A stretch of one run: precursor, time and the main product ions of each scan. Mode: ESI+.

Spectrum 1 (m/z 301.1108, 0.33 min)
Mz 269.0861 Int 100; Mz 301.1095 Int 33; Mz 113.0213 Int 16; Mz 143.0301 Int 14; Mz 199.0735 Int 14; Mz 149.0427 Int 9; Mz 179.0553 Int 8; Mz 270.0863 Int 7; Mz 155.0330 Int 7; Mz 211.0839 Int 6; Mz 137.0440 Int 6; Mz 95.0095 Int 6; Mz 141.0127 Int 6; Mz 209.0615 Int 6

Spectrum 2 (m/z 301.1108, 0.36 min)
Mz 269.0872 Int 100; Mz 270.0872 Int 34; Mz 173.0393 Int 28; Mz 169.0770 Int 22; Mz 159.0249 Int 16; Mz 254.0774 Int 15; Mz 236.9955 Int 9; Mz 209.0532 Int 8

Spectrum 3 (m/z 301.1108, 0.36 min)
Mz 269.0866 Int 100; Mz 177.0826 Int 34; Mz 243.0905 Int 32; Mz 121.0414 Int 30; Mz 190.0445 Int 29; Mz 199.0653 Int 27; Mz 143.0322 Int 24; Mz 219.0955 Int 23; Mz 241.0750 Int 22; Mz 208.0742 Int 21; Mz 159.0272 Int 20; Mz 139.0969 Int 19; Mz 149.0422 Int 17; Mz 137.0409 Int 12

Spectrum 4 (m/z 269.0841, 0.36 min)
Mz 269.0816 Int 100; Mz 142.0878 Int 29; Mz 149.0398 Int 21; Mz 65.0387 Int 13; Mz 155.0323 Int 13; Mz 185.0764 Int 13; Mz 182.0777 Int 11; Mz 137.0476 Int 11; Mz 176.0423 Int 11; Mz 186.1122 Int 10; Mz 159.0204 Int 8; Mz 254.0938 Int 5; Mz 166.0560 Int 5; Mz 163.0141 Int 4

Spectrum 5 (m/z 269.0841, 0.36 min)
Mz 269.0870 Int 100; Mz 73.0299 Int 87; Mz 110.0591 Int 59; Mz 150.9772 Int 58; Mz 219.1053 Int 55; Mz 211.0741 Int 44; Mz 164.0739 Int 41; Mz 210.1157 Int 41; Mz 209.0945 Int 40; Mz 126.0664 Int 39; Mz 127.0389 Int 36; Mz 107.0447 Int 35; Mz 208.0894 Int 35; Mz 170.9986 Int 30

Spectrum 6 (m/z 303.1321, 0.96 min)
Mz 285.1370 Int 100; Mz 195.1030 Int 27; Mz 196.1056 Int 17; Mz 286.1444 Int 17; Mz 115.0457 Int 13; Mz 115.0856 Int 12; Mz 225.1125 Int 10; Mz 126.1024 Int 9; Mz 226.0587 Int 9; Mz 166.0952 Int 9; Mz 115.0551 Int 7; Mz 273.1288 Int 7; Mz 204.0540 Int 7; Mz 257.0869 Int 7

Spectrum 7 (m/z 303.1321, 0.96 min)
Mz 195.1039 Int 100; Mz 207.1037 Int 19; Mz 206.0944 Int 17; Mz 182.0916 Int 10; Mz 167.0732 Int 10; Mz 61.0407 Int 9; Mz 196.1096 Int 7; Mz 193.0905 Int 6; Mz 81.0575 Int 5; Mz 107.0706 Int 4; Mz 255.1364 Int 4; Mz 95.0075 Int 4; Mz 186.1266 Int 4; Mz 137.0880 Int 3

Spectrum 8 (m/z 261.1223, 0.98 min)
Mz 70.0592 Int 100; Mz 136.0656 Int 82; Mz 137.0701 Int 44; Mz 72.0753 Int 36; Mz 246.1295 Int 29; Mz 107.0368 Int 28; Mz 206.9804 Int 27; Mz 240.0010 Int 24; Mz 235.1385 Int 23; Mz 155.0740 Int 22; Mz 248.0101 Int 22; Mz 189.0587 Int 21; Mz 245.9772 Int 20; Mz 203.0276 Int 20

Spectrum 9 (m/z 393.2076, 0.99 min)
Mz 393.2021 Int 100; Mz 87.0359 Int 11; Mz 264.1325 Int 6; Mz 359.1452 Int 5; Mz 347.1573 Int 5; Mz 279.1005 Int 5; Mz 232.0897 Int 3; Mz 351.0588 Int 3; Mz 250.0725 Int 3; Mz 347.0938 Int 3; Mz 140.0536 Int 3; Mz 346.0303 Int 2; Mz 259.0770 Int 2; Mz 213.1240 Int 2

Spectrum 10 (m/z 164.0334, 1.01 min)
Mz 136.0711 Int 100; Mz 146.0157 Int 98; Mz 120.0718 Int 97; Mz 94.0577 Int 91; Mz 108.0399 Int 68; Mz 77.0325 Int 61; Mz 148.0683 Int 58; Mz 136.8414 Int 51; Mz 118.0236 Int 51; Mz 109.0214 Int 46; Mz 137.0595 Int 41; Mz 103.0474 Int 40; Mz 121.0536 Int 40; Mz 140.0406 Int 39

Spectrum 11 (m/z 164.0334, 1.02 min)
Mz 67.0478 Int 100; Mz 136.0693 Int 85; Mz 83.9956 Int 74; Mz 81.9513 Int 69; Mz 121.0076 Int 64; Mz 140.0417 Int 63; Mz 92.0443 Int 62; Mz 146.0155 Int 59; Mz 91.0501 Int 58; Mz 151.0926 Int 57; Mz 80.0435 Int 56; Mz 105.0225 Int 54; Mz 124.0765 Int 51; Mz 149.0381 Int 47

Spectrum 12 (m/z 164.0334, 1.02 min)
Mz 63.0170 Int 100; Mz 66.0285 Int 49; Mz 150.0833 Int 45; Mz 92.0500 Int 45; Mz 55.0125 Int 40; Mz 80.0411 Int 40; Mz 122.0517 Int 39; Mz 113.0355 Int 39; Mz 81.0401 Int 28; Mz 51.0190 Int 26; Mz 78.0393 Int 24; Mz 82.0237 Int 24; Mz 67.0363 Int 23; Mz 77.0317 Int 22

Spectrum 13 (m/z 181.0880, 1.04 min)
Mz 154.0564 Int 100; Mz 181.0858 Int 62; Mz 125.0618 Int 40; Mz 70.0581 Int 20; Mz 155.0603 Int 19; Mz 127.0467 Int 18; Mz 153.0917 Int 14; Mz 85.0393 Int 7; Mz 179.0515 Int 7; Mz 84.0354 Int 6; Mz 126.0660 Int 6; Mz 153.0491 Int 5; Mz 56.0436 Int 4; Mz 128.0447 Int 4

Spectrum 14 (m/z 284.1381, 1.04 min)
Mz 267.1034 Int 100; Mz 249.0912 Int 37; Mz 268.1058 Int 21; Mz 266.1194 Int 13; Mz 76.0039 Int 11; Mz 250.0938 Int 9; Mz 197.0525 Int 8; Mz 221.0968 Int 8; Mz 223.1173 Int 7; Mz 240.0745 Int 6; Mz 162.0369 Int 6; Mz 269.0753 Int 6; Mz 168.1750 Int 5; Mz 200.0243 Int 5

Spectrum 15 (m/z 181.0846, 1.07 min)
Mz 154.0493 Int 100; Mz 163.0782 Int 46; Mz 137.0641 Int 45; Mz 94.0504 Int 45; Mz 156.0506 Int 41; Mz 155.1405 Int 30; Mz 122.9976 Int 30; Mz 127.0371 Int 25; Mz 112.0947 Int 23; Mz 136.0752 Int 20; Mz 70.0557 Int 18; Mz 76.9792 Int 16; Mz 119.0405 Int 15; Mz 163.9352 Int 14

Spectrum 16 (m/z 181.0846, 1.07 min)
Mz 70.0550 Int 100; Mz 127.0393 Int 59; Mz 115.0402 Int 53; Mz 154.0484 Int 41; Mz 168.0537 Int 41; Mz 77.0249 Int 36; Mz 128.0352 Int 27; Mz 69.0218 Int 27; Mz 140.0379 Int 23; Mz 101.0244 Int 19; Mz 129.0407 Int 17; Mz 76.0055 Int 15; Mz 99.0093 Int 14; Mz 155.0438 Int 14

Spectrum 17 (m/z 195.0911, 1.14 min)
Mz 195.0886 Int 100; Mz 167.0570 Int 11; Mz 149.1042 Int 9; Mz 115.0520 Int 8; Mz 148.0541 Int 7; Mz 72.0779 Int 7; Mz 141.0529 Int 6; Mz 168.0766 Int 5; Mz 135.0819 Int 5; Mz 123.0903 Int 5; Mz 83.0727 Int 5; Mz 148.9991 Int 4; Mz 147.0882 Int 3; Mz 170.0509 Int 3

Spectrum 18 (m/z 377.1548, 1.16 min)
Mz 216.0834 Int 100; Mz 217.0871 Int 13; Mz 182.0825 Int 11; Mz 115.0325 Int 5; Mz 209.1010 Int 5; Mz 146.0361 Int 4; Mz 92.0431 Int 4; Mz 315.1015 Int 4; Mz 181.0728 Int 4; Mz 343.0933 Int 4; Mz 332.1347 Int 3; Mz 273.0631 Int 3; Mz 342.0844 Int 3; Mz 166.0655 Int 3

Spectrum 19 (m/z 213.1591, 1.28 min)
Mz 72.0517 Int 100; Mz 168.1024 Int 52; Mz 86.0665 Int 35; Mz 140.1085 Int 21; Mz 185.1310 Int 19; Mz 157.0648 Int 18; Mz 186.1289 Int 14; Mz 141.1122 Int 12; Mz 169.0400 Int 8; Mz 169.1056 Int 8; Mz 105.0408 Int 8; Mz 73.0567 Int 8; Mz 82.0345 Int 7; Mz 84.0472 Int 7

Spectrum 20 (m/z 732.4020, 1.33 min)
Mz 732.4045 Int 100; Mz 98.0684 Int 1; Mz 627.3545 Int 1; Mz 383.0088 Int 1; Mz 728.7534 Int 1; Mz 728.1116 Int 1; Mz 730.5675 Int 1; Mz 670.3740 Int 1

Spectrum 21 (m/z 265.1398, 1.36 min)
Mz 265.1397 Int 100; Mz 142.1231 Int 56; Mz 249.1428 Int 31; Mz 223.0892 Int 27; Mz 177.0691 Int 21; Mz 143.1235 Int 17; Mz 70.0670 Int 16; Mz 167.1537 Int 16; Mz 207.0806 Int 16; Mz 249.1042 Int 16; Mz 138.0417 Int 14; Mz 165.0975 Int 14; Mz 74.0573 Int 13; Mz 152.0661 Int 13

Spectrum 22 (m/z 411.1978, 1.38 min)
Mz 249.1439 Int 100; Mz 411.1973 Int 43; Mz 250.1445 Int 15; Mz 263.0888 Int 12; Mz 297.2027 Int 12; Mz 255.0774 Int 12; Mz 203.0517 Int 11; Mz 252.1688 Int 11; Mz 169.0802 Int 10; Mz 181.0774 Int 10; Mz 165.0655 Int 10; Mz 93.0652 Int 9; Mz 322.1645 Int 8; Mz 238.1094 Int 8

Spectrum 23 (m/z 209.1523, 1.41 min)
Mz 69.0253 Int 100; Mz 191.0903 Int 84; Mz 163.0915 Int 74; Mz 107.0373 Int 52; Mz 56.9953 Int 46; Mz 123.0683 Int 44; Mz 182.0431 Int 42; Mz 83.0367 Int 38; Mz 139.0217 Int 30; Mz 100.0609 Int 30; Mz 182.8144 Int 29; Mz 109.0509 Int 29; Mz 130.0189 Int 29; Mz 124.0670 Int 28

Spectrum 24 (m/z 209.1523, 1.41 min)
Mz 93.0229 Int 100; Mz 109.0515 Int 86; Mz 107.0360 Int 66; Mz 81.0261 Int 66; Mz 79.0075 Int 61; Mz 69.0267 Int 57; Mz 149.0828 Int 55; Mz 147.0621 Int 49; Mz 122.0546 Int 48; Mz 96.0318 Int 45; Mz 55.0146 Int 39; Mz 173.0771 Int 36; Mz 121.0628 Int 35; Mz 70.0248 Int 34

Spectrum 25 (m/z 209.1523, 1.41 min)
Mz 70.0221 Int 100; Mz 55.0149 Int 79; Mz 67.0121 Int 71; Mz 76.9937 Int 71; Mz 127.0007 Int 48; Mz 52.9974 Int 42; Mz 54.9787 Int 39; Mz 67.9697 Int 32; Mz 93.0222 Int 31; Mz 82.9870 Int 31; Mz 81.0221 Int 30; Mz 166.0181 Int 29; Mz 79.0078 Int 27; Mz 163.0775 Int 26

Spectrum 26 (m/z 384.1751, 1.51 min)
Mz 384.1788 Int 100; Mz 249.1105 Int 8; Mz 368.2679 Int 5; Mz 165.0905 Int 4; Mz 370.0836 Int 4; Mz 222.0843 Int 3; Mz 266.1621 Int 3; Mz 130.0464 Int 3; Mz 255.1102 Int 3; Mz 327.0294 Int 3; Mz 284.1250 Int 2; Mz 371.2194 Int 2; Mz 253.1508 Int 2; Mz 302.1421 Int 2

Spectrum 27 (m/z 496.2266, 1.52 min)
Mz 496.2314 Int 100; Mz 408.2128 Int 5; Mz 157.0369 Int 4; Mz 361.1591 Int 4; Mz 284.1234 Int 4; Mz 437.2517 Int 3; Mz 210.7974 Int 3; Mz 454.2148 Int 3; Mz 333.1617 Int 3; Mz 481.1693 Int 2; Mz 234.0838 Int 2; Mz 354.0806 Int 2; Mz 282.0069 Int 2; Mz 377.1655 Int 2

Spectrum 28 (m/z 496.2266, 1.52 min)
Mz 496.2336 Int 100; Mz 408.2144 Int 42; Mz 361.1637 Int 34; Mz 273.1531 Int 23; Mz 284.1252 Int 20; Mz 285.1306 Int 19; Mz 186.0486 Int 18; Mz 478.1337 Int 16; Mz 398.2158 Int 15; Mz 234.1336 Int 14; Mz 409.2314 Int 14; Mz 354.0678 Int 13; Mz 467.0980 Int 12; Mz 189.0826 Int 12

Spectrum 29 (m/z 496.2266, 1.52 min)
Mz 361.1624 Int 100; Mz 187.0595 Int 95; Mz 219.0962 Int 61; Mz 273.1462 Int 50; Mz 113.1137 Int 49; Mz 109.0625 Int 47; Mz 249.1004 Int 45; Mz 181.0587 Int 41; Mz 450.1934 Int 37; Mz 342.0548 Int 37; Mz 131.0475 Int 36; Mz 157.0518 Int 34; Mz 284.1208 Int 32; Mz 89.0623 Int 32

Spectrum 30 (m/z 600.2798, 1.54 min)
Mz 600.2812 Int 100; Mz 480.2742 Int 1; Mz 238.1015 Int 1; Mz 277.1483 Int 1; Mz 583.2429 Int 1; Mz 140.0730 Int 1; Mz 487.1866 Int 1; Mz 583.8226 Int 1; Mz 350.1279 Int 1; Mz 436.1941 Int 1; Mz 207.0671 Int 1; Mz 439.3244 Int 1; Mz 331.0718 Int 1; Mz 443.2186 Int 1

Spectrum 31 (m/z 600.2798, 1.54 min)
Mz 600.2845 Int 100; Mz 487.1926 Int 18; Mz 488.1989 Int 8; Mz 443.2066 Int 4; Mz 208.0356 Int 3; Mz 498.7734 Int 3; Mz 355.2191 Int 3; Mz 467.2558 Int 3; Mz 205.0400 Int 3; Mz 140.0663 Int 2; Mz 168.0948 Int 2; Mz 399.1785 Int 2; Mz 170.0726 Int 2; Mz 400.1730 Int 2

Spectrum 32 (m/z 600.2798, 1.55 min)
Mz 443.2076 Int 100; Mz 467.2616 Int 53; Mz 487.1981 Int 48; Mz 399.1742 Int 36; Mz 444.2072 Int 32; Mz 399.1873 Int 31; Mz 142.0627 Int 24; Mz 400.1694 Int 23; Mz 488.2038 Int 23; Mz 356.1988 Int 20; Mz 271.1010 Int 17; Mz 468.2624 Int 14; Mz 365.1864 Int 12; Mz 356.1367 Int 11

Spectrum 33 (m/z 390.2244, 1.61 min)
Mz 120.0420 Int 100; Mz 99.0778 Int 43; Mz 136.0774 Int 29; Mz 221.1511 Int 25; Mz 147.0747 Int 16; Mz 87.0385 Int 14; Mz 356.2213 Int 13; Mz 159.1127 Int 12; Mz 95.0839 Int 12; Mz 374.2344 Int 12; Mz 193.1657 Int 11; Mz 255.0292 Int 11; Mz 300.1586 Int 10; Mz 163.1109 Int 10

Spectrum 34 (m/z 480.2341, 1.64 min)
Mz 418.2383 Int 100; Mz 283.1688 Int 48; Mz 419.2414 Int 36; Mz 480.2390 Int 23; Mz 284.1740 Int 9; Mz 420.2444 Int 8; Mz 285.1354 Int 5; Mz 186.0527 Int 5; Mz 143.0359 Int 4; Mz 157.0519 Int 4; Mz 187.0604 Int 3

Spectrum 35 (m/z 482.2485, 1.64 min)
Mz 482.2447 Int 100; Mz 420.2427 Int 18; Mz 237.0358 Int 7; Mz 285.1869 Int 6; Mz 421.2556 Int 5; Mz 284.1727 Int 5; Mz 152.0329 Int 4; Mz 455.1823 Int 4; Mz 255.1555 Int 4; Mz 420.3827 Int 4; Mz 141.0593 Int 3; Mz 347.1187 Int 3; Mz 277.1338 Int 2; Mz 357.1728 Int 2

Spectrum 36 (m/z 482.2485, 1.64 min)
Mz 420.2467 Int 100; Mz 284.1701 Int 25; Mz 349.1991 Int 25; Mz 482.2521 Int 22; Mz 285.1811 Int 20; Mz 419.2376 Int 13; Mz 283.1663 Int 13; Mz 421.2562 Int 10; Mz 394.2107 Int 8; Mz 418.2305 Int 8; Mz 419.1966 Int 7; Mz 422.2422 Int 6; Mz 186.0503 Int 6; Mz 464.2226 Int 5

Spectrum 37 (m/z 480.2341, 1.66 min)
Mz 418.2332 Int 100; Mz 283.1650 Int 60; Mz 419.2421 Int 41; Mz 480.2358 Int 25; Mz 284.1746 Int 21; Mz 420.2320 Int 9; Mz 93.0717 Int 5; Mz 140.0682 Int 5; Mz 285.1337 Int 5; Mz 392.2151 Int 4; Mz 158.0608 Int 3; Mz 345.1725 Int 3; Mz 416.7894 Int 3; Mz 286.1364 Int 3

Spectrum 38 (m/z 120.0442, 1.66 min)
Mz 120.0466 Int 100; Mz 92.0519 Int 30; Mz 67.0548 Int 8; Mz 65.0407 Int 7; Mz 55.0205 Int 5; Mz 81.9416 Int 3; Mz 103.0550 Int 3; Mz 93.0556 Int 2; Mz 81.0728 Int 2; Mz 93.0739 Int 1; Mz 105.0696 Int 1; Mz 82.0775 Int 1; Mz 55.0587 Int 1

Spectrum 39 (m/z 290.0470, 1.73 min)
Mz 243.9884 Int 100; Mz 244.9908 Int 15; Mz 215.9577 Int 9; Mz 226.9597 Int 4; Mz 245.9942 Int 4; Mz 159.9876 Int 4; Mz 210.0018 Int 3; Mz 211.0050 Int 3; Mz 216.9581 Int 2

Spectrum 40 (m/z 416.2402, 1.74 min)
Mz 246.0966 Int 100; Mz 136.0235 Int 90; Mz 398.1758 Int 72; Mz 119.9940 Int 68; Mz 99.0290 Int 45; Mz 107.0342 Int 36; Mz 263.1059 Int 35; Mz 317.0728 Int 33; Mz 398.1287 Int 33; Mz 200.0436 Int 29; Mz 218.0993 Int 27; Mz 259.1138 Int 22; Mz 380.1901 Int 21; Mz 110.0532 Int 19

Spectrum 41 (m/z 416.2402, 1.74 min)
Mz 119.9949 Int 100; Mz 136.0223 Int 57; Mz 99.0321 Int 42; Mz 246.0949 Int 24; Mz 87.0514 Int 19; Mz 123.9941 Int 16; Mz 216.0774 Int 14; Mz 266.1309 Int 14; Mz 108.0416 Int 13; Mz 398.1106 Int 13; Mz 98.9942 Int 13; Mz 152.0217 Int 13; Mz 94.0239 Int 12; Mz 268.1367 Int 12

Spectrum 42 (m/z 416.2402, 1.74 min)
Mz 119.9959 Int 100; Mz 105.0221 Int 43; Mz 98.0130 Int 18; Mz 146.0481 Int 17; Mz 136.0234 Int 17; Mz 109.0147 Int 17; Mz 171.9904 Int 16; Mz 173.0248 Int 14; Mz 64.9940 Int 14; Mz 120.9942 Int 14; Mz 91.0046 Int 13; Mz 79.0109 Int 13; Mz 199.0946 Int 12; Mz 194.0390 Int 11

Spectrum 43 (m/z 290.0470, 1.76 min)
Mz 243.9873 Int 100; Mz 274.0869 Int 23; Mz 247.1451 Int 17; Mz 244.9841 Int 16; Mz 272.2051 Int 14; Mz 228.9725 Int 14; Mz 215.9648 Int 11; Mz 99.9903 Int 11; Mz 210.0049 Int 10; Mz 187.0025 Int 8; Mz 263.1806 Int 8; Mz 125.0600 Int 7; Mz 228.1770 Int 6; Mz 151.8673 Int 5

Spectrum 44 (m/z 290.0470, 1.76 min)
Mz 243.9887 Int 100; Mz 244.9884 Int 35; Mz 215.9578 Int 31; Mz 159.9842 Int 16; Mz 245.9857 Int 15; Mz 216.9706 Int 14; Mz 215.9841 Int 11; Mz 158.9950 Int 8; Mz 160.9926 Int 7; Mz 269.0022 Int 7; Mz 209.9970 Int 6; Mz 272.2061 Int 6; Mz 227.9682 Int 5; Mz 244.9502 Int 5

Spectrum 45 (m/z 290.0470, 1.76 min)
Mz 215.9583 Int 100; Mz 131.9900 Int 43; Mz 210.0015 Int 43; Mz 216.9601 Int 40; Mz 243.9878 Int 27; Mz 132.9794 Int 26; Mz 171.9864 Int 26; Mz 218.9541 Int 25; Mz 221.1317 Int 21; Mz 91.0058 Int 20; Mz 104.9850 Int 19; Mz 84.9269 Int 19; Mz 170.9742 Int 18; Mz 159.9830 Int 17

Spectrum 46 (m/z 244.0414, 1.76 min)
Mz 119.9919 Int 100; Mz 74.0145 Int 71; Mz 215.9545 Int 56; Mz 209.9994 Int 50; Mz 124.0392 Int 46; Mz 229.1054 Int 36; Mz 135.0300 Int 35; Mz 212.0099 Int 30; Mz 194.0594 Int 30; Mz 83.9989 Int 24; Mz 60.9693 Int 20; Mz 226.1748 Int 19; Mz 202.9607 Int 19; Mz 159.9902 Int 16

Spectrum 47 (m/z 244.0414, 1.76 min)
Mz 215.9566 Int 100; Mz 119.9920 Int 79; Mz 216.9665 Int 58; Mz 210.0012 Int 49; Mz 159.9830 Int 48; Mz 110.9434 Int 46; Mz 200.0137 Int 40; Mz 67.0088 Int 38; Mz 135.0329 Int 35; Mz 226.9569 Int 31; Mz 134.0065 Int 30; Mz 51.8993 Int 28; Mz 215.9898 Int 28; Mz 155.0141 Int 24

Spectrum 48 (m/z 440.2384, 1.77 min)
Mz 305.1144 Int 100; Mz 98.0447 Int 43; Mz 353.1579 Int 40; Mz 422.1781 Int 37; Mz 136.0235 Int 35; Mz 325.0111 Int 32; Mz 327.1464 Int 27; Mz 331.1095 Int 23; Mz 171.0619 Int 22; Mz 424.1934 Int 22; Mz 423.1844 Int 21; Mz 118.9999 Int 20; Mz 292.0767 Int 20; Mz 419.0359 Int 17

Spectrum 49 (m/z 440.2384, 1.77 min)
Mz 305.1175 Int 100; Mz 154.0340 Int 11; Mz 383.0544 Int 10; Mz 173.0375 Int 9; Mz 287.1024 Int 7; Mz 230.1006 Int 7; Mz 395.0870 Int 7; Mz 266.0717 Int 7; Mz 286.0821 Int 7; Mz 161.0410 Int 7; Mz 247.9583 Int 7; Mz 175.0517 Int 7; Mz 239.1580 Int 6; Mz 165.0359 Int 5

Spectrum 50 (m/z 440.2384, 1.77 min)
Mz 119.9929 Int 100; Mz 326.0463 Int 77; Mz 93.0193 Int 69; Mz 144.9748 Int 45; Mz 261.0344 Int 44; Mz 56.9914 Int 39; Mz 424.0776 Int 36; Mz 152.0546 Int 36; Mz 422.4268 Int 34; Mz 183.0206 Int 32; Mz 328.1286 Int 30; Mz 392.0960 Int 29; Mz 72.9835 Int 28; Mz 306.1232 Int 27

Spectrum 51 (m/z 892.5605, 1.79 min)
Mz 892.5620 Int 100; Mz 864.5652 Int 1; Mz 420.2332 Int 1

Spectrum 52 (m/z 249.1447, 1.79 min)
Mz 107.0276 Int 100; Mz 120.0329 Int 74; Mz 81.0286 Int 67; Mz 205.9162 Int 65; Mz 154.0133 Int 50; Mz 150.0776 Int 47; Mz 135.0336 Int 39; Mz 159.0068 Int 38; Mz 68.9900 Int 35; Mz 231.0227 Int 23; Mz 181.0313 Int 20; Mz 131.0096 Int 19; Mz 196.9200 Int 10

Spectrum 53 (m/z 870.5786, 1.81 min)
Mz 870.5781 Int 100; Mz 842.5577 Int 1; Mz 843.5677 Int 1; Mz 426.2489 Int 1; Mz 120.0325 Int 1; Mz 587.3720 Int 1; Mz 852.5501 Int 1

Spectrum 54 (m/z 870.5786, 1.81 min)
Mz 870.5785 Int 100; Mz 84.0360 Int 2; Mz 129.0507 Int 2; Mz 601.3738 Int 1; Mz 610.4111 Int 1; Mz 431.2654 Int 1; Mz 544.3038 Int 1; Mz 658.3924 Int 1; Mz 431.2095 Int 1; Mz 120.0331 Int 1; Mz 284.1506 Int 1; Mz 247.0819 Int 1; Mz 130.0520 Int 1; Mz 471.2415 Int 1

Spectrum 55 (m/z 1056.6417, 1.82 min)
Mz 698.3906 Int 100; Mz 670.3965 Int 95; Mz 452.2477 Int 81; Mz 130.0144 Int 66; Mz 658.3760 Int 63; Mz 187.0485 Int 62; Mz 680.3790 Int 53; Mz 557.3329 Int 52; Mz 498.2449 Int 52; Mz 399.1998 Int 51; Mz 569.3369 Int 48; Mz 512.2979 Int 46; Mz 868.5208 Int 43; Mz 1038.6492 Int 43

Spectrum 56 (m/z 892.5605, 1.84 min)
Mz 892.5630 Int 100; Mz 459.2756 Int 2; Mz 162.0062 Int 2; Mz 877.4377 Int 1; Mz 165.2093 Int 1; Mz 856.4131 Int 1; Mz 881.5464 Int 1; Mz 291.1178 Int 1

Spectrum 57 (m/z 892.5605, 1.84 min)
Mz 892.5641 Int 100; Mz 564.0035 Int 2; Mz 198.0627 Int 1; Mz 879.5093 Int 1; Mz 730.4716 Int 1; Mz 864.5660 Int 1; Mz 669.3262 Int 1; Mz 873.4277 Int 1

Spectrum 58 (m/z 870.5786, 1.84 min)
Mz 870.5768 Int 100; Mz 246.0895 Int 3; Mz 129.0499 Int 3; Mz 143.0629 Int 2; Mz 446.1346 Int 1; Mz 383.2112 Int 1; Mz 764.2202 Int 1; Mz 582.8575 Int 1; Mz 782.8494 Int 1; Mz 261.1007 Int 1; Mz 867.9980 Int 1; Mz 865.0968 Int 1; Mz 361.0511 Int 1; Mz 866.9388 Int 1

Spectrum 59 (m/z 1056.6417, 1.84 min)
Mz 239.1166 Int 100; Mz 174.1013 Int 85; Mz 452.2472 Int 52; Mz 159.0445 Int 41; Mz 869.5168 Int 37; Mz 391.1234 Int 33; Mz 1052.9028 Int 25; Mz 551.3190 Int 23; Mz 1013.6863 Int 20; Mz 500.2600 Int 19; Mz 658.3765 Int 13; Mz 797.5142 Int 12

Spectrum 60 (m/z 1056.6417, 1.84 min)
Mz 1056.6503 Int 100; Mz 569.3243 Int 7; Mz 299.1612 Int 6; Mz 242.0940 Int 5; Mz 1054.3845 Int 4; Mz 978.6405 Int 4; Mz 318.1366 Int 4; Mz 969.6388 Int 4; Mz 563.0749 Int 4; Mz 174.0936 Int 4; Mz 875.1666 Int 3; Mz 1041.5775 Int 3; Mz 467.2843 Int 2; Mz 1042.6594 Int 2

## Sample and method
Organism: Antarctic bacteria
MS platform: Agilent QTOF
Sample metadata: treatment: sodium nitroprusside (SNP); medium: R2YE
Study: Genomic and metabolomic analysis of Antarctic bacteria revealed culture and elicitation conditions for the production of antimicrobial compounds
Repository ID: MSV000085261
